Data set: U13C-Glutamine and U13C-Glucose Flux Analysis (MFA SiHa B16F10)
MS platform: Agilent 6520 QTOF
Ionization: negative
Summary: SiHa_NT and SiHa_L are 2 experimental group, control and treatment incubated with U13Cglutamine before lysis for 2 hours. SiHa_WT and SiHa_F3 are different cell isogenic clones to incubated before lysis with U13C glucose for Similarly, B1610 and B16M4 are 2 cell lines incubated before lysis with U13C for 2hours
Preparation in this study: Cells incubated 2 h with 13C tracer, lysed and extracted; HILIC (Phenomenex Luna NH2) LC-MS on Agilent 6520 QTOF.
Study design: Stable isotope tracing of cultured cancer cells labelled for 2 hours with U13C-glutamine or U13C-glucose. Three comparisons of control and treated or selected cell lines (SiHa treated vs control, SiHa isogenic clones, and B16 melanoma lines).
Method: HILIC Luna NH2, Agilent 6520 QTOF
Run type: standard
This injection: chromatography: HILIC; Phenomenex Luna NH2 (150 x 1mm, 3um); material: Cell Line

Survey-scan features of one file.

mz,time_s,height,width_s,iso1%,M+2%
137.936,878,8.1e2,38,-,-
287.912,879,1.1e3,24,-,-
271.098,880,1.3e3,50,-,-
306.075,880,1.2e3,21,-,-
461.284,880,1.2e3,11,-,-
448.268,880,8.9e2,75,-,-
257.924,881,8.0e2,46,-,-
406.247,882,1.0e3,21,40,-
274.051,882,9.7e2,8,-,-
174.060,883,1.4e3,11,-,-
489.292,883,1.0e3,10,-,-
336.898,884,1.8e3,21,-,-
361.189,884,9.6e2,42,-,-
463.280,884,9.3e2,12,-,-
201.025,884,8.7e2,33,-,-
391.281,884,8.0e2,7,-,-
235.179,884,7.5e2,10,-,-
196.904,885,9.2e2,40,-,-
435.277,886,9.5e2,36,-,-
211.076,886,9.5e2,14,-,-
157.123,887,1.4e3,158,-,-
120.035,887,7.8e2,13,-,-
331.267,887,7.3e2,36,-,-
463.274,888,7.6e2,9,-,-
176.979,888,7.5e2,11,-,-
519.329,888,7.3e2,18,-,-
285.099,890,1.1e3,56,-,-
214.914,892,1.4e3,64,-,-
150.934,893,1.6e3,102,-,-
325.022,893,1.2e3,35,-,-
314.025,893,1.0e3,11,54,-
414.253,893,7.4e2,31,-,-
352.860,894,1.1e3,11,-,-
370.868,895,1.3e3,44,-,-
366.886,895,1.1e3,36,-,-
361.191,895,1.1e3,22,-,-
405.160,896,1.4e3,29,-,-
459.304,896,1.2e3,56,-,-
196.907,896,7.9e2,5,-,-
335.900,896,7.4e2,24,-,-
475.300,897,1.2e3,83,-,-
448.264,898,8.8e2,11,-,-
268.898,898,7.9e2,15,-,-
152.931,899,1.1e3,80,-,-
120.034,899,9.8e2,9,-,-
407.271,899,8.5e2,11,-,-
534.805,899,8.1e2,17,-,-
406.242,899,7.8e2,15,-,-
208.072,899,7.5e2,5,-,-
493.311,899,7.4e2,31,-,-
274.881,900,1.2e3,43,-,-
285.093,900,9.7e2,7,-,-
264.006,900,9.2e2,20,-,-
261.127,901,9.1e2,47,-,-
463.279,901,8.2e2,7,-,-
137.936,902,9.0e2,20,-,-
235.111,902,7.6e2,30,-,-
441.138,902,7.4e2,8,-,-
196.903,903,1.0e3,10,-,-
177.034,903,8.7e2,11,-,-
194.926,904,1.5e3,8,-,-
459.301,904,1.0e3,11,-,-
235.181,906,9.0e2,79,-,-
209.933,907,8.5e2,45,-,-
406.242,907,7.9e2,7,-,-
311.903,907,7.5e2,15,-,-
449.289,908,1.7e3,67,-,-
581.366,908,1.0e3,38,-,-
414.251,908,7.8e2,32,-,-
208.069,908,7.7e2,15,-,-
418.243,909,8.4e2,10,-,-
146.028,911,1.0e3,34,-,-
435.279,911,9.7e2,33,-,-
294.889,913,1.4e3,55,-,-
193.055,913,9.1e2,42,-,-
287.912,914,1.3e3,52,-,-
489.286,914,8.7e2,21,-,-
459.306,915,1.1e3,7,-,-
366.887,915,1.1e3,45,-,-
186.973,915,8.5e2,18,-,-
275.104,916,1.2e3,19,31,-
390.251,916,1.2e3,81,-,-
143.107,916,1.0e3,43,-,-
607.383,916,8.8e2,24,-,-
371.242,917,8.5e2,10,-,-
430.834,917,7.6e2,35,-,-
268.900,917,7.6e2,18,-,-
463.279,919,8.1e2,11,-,-
450.286,919,7.7e2,78,-,-
1030.010,920,1.8e3,4,-,-
308.079,920,1.6e3,25,-,-
431.233,920,1.2e3,18,-,-
1031.980,920,9.5e2,3,-,-
984.008,920,8.9e2,7,-,-
255.231,921,1.8e3,13,-,-
491.298,921,7.7e2,16,-,-
461.289,922,1.3e3,76,-,-
177.037,922,1.3e3,50,-,-
448.270,922,8.9e2,27,-,-
274.880,923,1.6e3,21,-,-
439.109,923,1.0e3,15,-,-
377.189,923,7.9e2,14,-,-
514.943,924,1.1e3,9,-,-
134.968,925,1.0e3,13,-,-
335.902,925,9.8e2,21,-,-
291.102,925,7.3e2,7,-,-
253.020,926,1.2e3,38,-,-
265.000,926,9.7e2,8,-,-
247.042,927,1.3e3,16,-,-
272.888,927,9.7e2,9,-,-
293.890,928,1.7e3,94,-,-
214.914,928,1.3e3,37,-,-
247.048,929,1.4e3,17,-,-
473.288,929,1.3e3,27,-,-
233.046,929,1.2e3,39,-,-
312.900,929,8.8e2,56,-,-
314.023,929,8.6e2,16,-,-
309.099,930,1.3e3,22,-,-
235.182,930,8.9e2,10,-,-
406.246,930,8.4e2,17,-,-
340.985,930,7.6e2,10,-,-
514.947,931,1.4e3,48,-,-
325.166,931,1.3e3,9,-,-
186.973,931,7.7e2,25,-,-
475.841,932,1.4e3,17,-,-
459.302,932,1.1e3,34,-,-
435.275,932,1.1e3,53,-,-
271.102,932,9.8e2,4,-,-
171.138,932,8.1e2,17,-,-
431.237,932,7.4e2,8,-,-
361.189,933,1.2e3,24,-,-
607.381,933,8.3e2,60,-,-
438.967,934,8.3e2,16,-,-
196.995,935,7.4e2,11,-,-
274.880,936,1.4e3,22,-,-
430.834,936,9.3e2,20,44,-
473.848,936,9.0e2,29,-,-
294.889,937,1.5e3,28,-,-
192.068,937,1.2e3,8,-,-
338.896,937,1.1e3,39,-,-
414.873,937,1.1e3,35,-,-
463.281,937,8.6e2,35,-,-
289.908,937,7.5e2,17,-,-
405.156,938,1.6e3,65,-,-
439.111,939,1.0e3,21,-,-
196.908,939,9.8e2,7,-,-
211.077,939,8.7e2,22,-,-
270.938,939,8.0e2,24,-,-
412.823,940,1.3e3,48,-,-
476.841,940,1.2e3,44,-,-
437.971,940,1.1e3,25,-,-
227.201,940,9.9e2,37,-,-
311.901,940,9.9e2,85,-,-
448.266,940,8.5e2,9,-,-
304.171,940,8.5e2,14,-,-
487.280,940,7.3e2,14,-,-
196.905,941,1.1e3,12,-,-
457.290,941,8.5e2,31,-,-
264.007,942,1.6e3,48,-,-
337.897,942,1.5e3,41,-,-
395.869,942,1.4e3,37,-,-
473.842,942,1.0e3,25,-,-
195.040,943,1.8e3,15,-,-
208.070,943,1.3e3,50,-,-
404.232,943,1.0e3,141,-,-
261.128,943,9.1e2,41,-,-
489.296,943,8.9e2,21,-,-
193.054,943,8.8e2,8,-,-
517.091,943,7.5e2,36,-,-
265.004,944,1.2e3,26,-,-
366.890,944,1.1e3,21,-,-
308.079,944,9.1e2,11,-,-
1176.236,946,1.6e3,7,-,-
958.971,946,1.3e3,5,-,-
176.979,946,1.0e3,21,-,-
307.083,946,9.2e2,10,-,-
1033.981,946,7.6e2,18,-,-
354.859,946,7.3e2,11,-,-
456.831,947,1.5e3,41,42,-
473.290,947,1.3e3,11,-,-
325.024,947,7.7e2,15,-,-
412.826,948,1.2e3,8,35,-
141.016,948,1.1e3,30,-,-
217.102,948,9.9e2,19,-,-
196.994,948,8.7e2,14,-,-
263.103,948,8.3e2,22,-,-
448.270,949,9.3e2,37,-,-
491.302,949,8.7e2,16,-,-
475.303,950,1.4e3,28,-,-
173.076,950,1.2e3,111,-,-
138.940,950,7.9e2,27,-,-
257.924,950,7.7e2,29,-,-
275.107,951,1.4e3,62,-,-
187.095,951,1.2e3,15,-,-
233.047,952,1.3e3,18,-,-
434.287,952,8.6e2,30,-,-
259.922,953,7.5e2,20,-,-
418.250,953,7.3e2,12,-,-
198.953,954,9.4e2,13,-,-
235.111,954,9.0e2,45,-,-
